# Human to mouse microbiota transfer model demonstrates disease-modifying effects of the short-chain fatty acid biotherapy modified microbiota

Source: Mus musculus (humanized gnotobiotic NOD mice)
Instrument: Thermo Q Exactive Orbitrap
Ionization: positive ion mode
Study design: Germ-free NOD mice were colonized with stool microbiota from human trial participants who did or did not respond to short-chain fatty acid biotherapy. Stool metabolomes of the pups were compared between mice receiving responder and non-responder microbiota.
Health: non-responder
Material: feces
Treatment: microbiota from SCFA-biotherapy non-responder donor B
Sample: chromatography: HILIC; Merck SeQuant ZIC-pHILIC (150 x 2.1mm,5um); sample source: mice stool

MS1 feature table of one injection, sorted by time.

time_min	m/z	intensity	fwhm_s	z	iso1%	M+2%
27.46	475.325	2.3e6	26	1	33	-
27.46	702.496	1.5e6	22	-	-	-
27.46	155.118	1.3e6	28	-	-	-
27.46	243.207	1.2e6	17	-	-	-
27.46	197.129	1.2e6	21	-	-	-
27.47	279.159	4.0e6	18	-	-	-
27.47	331.756	1.6e6	17	-	-	-
27.47	304.249	1.1e6	24	-	-	-
27.49	697.541	4.4e6	24	1	24	-
27.49	222.149	3.6e6	21	-	-	-
27.49	340.303	2.8e6	29	2	41	-
27.49	172.134	2.5e6	54	-	-	-
27.49	340.226	2.4e6	13	-	-	-
27.49	220.134	2.0e6	24	-	-	-
27.49	453.410	1.8e6	26	-	-	-
27.49	114.091	1.6e6	31	-	-	-
27.49	340.204	1.6e6	28	-	-	-
27.49	316.189	1.6e6	17	-	-	-
27.49	227.199	1.3e6	22	-	-	-
27.49	234.185	1.3e6	35	-	-	-
27.49	253.192	1.2e6	28	-	-	-
27.49	343.295	1.1e6	21	-	-	-
27.50	351.251	4.6e6	33	-	-	-
27.50	227.678	2.5e6	35	-	-	-
27.50	228.232	1.8e6	17	-	-	-
27.50	405.199	1.3e6	25	-	-	-
27.50	229.182	1.2e6	30	-	-	-
27.52	172.170	2.4e6	16	-	-	-
27.54	453.291	1.2e6	17	-	-	-
27.58	340.328	2.1e6	8	2	39	-
27.58	340.179	1.4e6	7	2	38	-
27.58	453.450	1.2e6	6	-	-	-
27.60	225.197	2.9e6	21	-	-	-
27.61	112.087	1.2e6	27	-	-	-
27.63	180.102	1.4e6	29	-	-	-
27.80	198.005	1.3e6	15	-	-	-
28.18	340.192	1.4e6	11	-	-	-
28.24	340.328	1.7e6	6	-	-	-
28.29	340.189	1.9e6	4	2	42	-
28.29	340.315	1.3e6	24	2	42	-
28.32	331.254	3.2e6	49	1	15	-
28.37	351.752	1.8e6	42	2	37	-
28.37	112.087	1.5e6	83	-	-	-
28.38	277.230	2.3e6	48	-	-	-
28.38	340.294	1.4e6	66	-	-	-
28.41	701.494	3.0e6	30	1	40	-
28.41	340.217	2.6e6	33	2	37	-
28.41	343.306	1.1e6	31	-	-	-
28.46	340.192	2.1e6	3	-	-	-
29.31	151.033	1.7e6	23	1	8	-
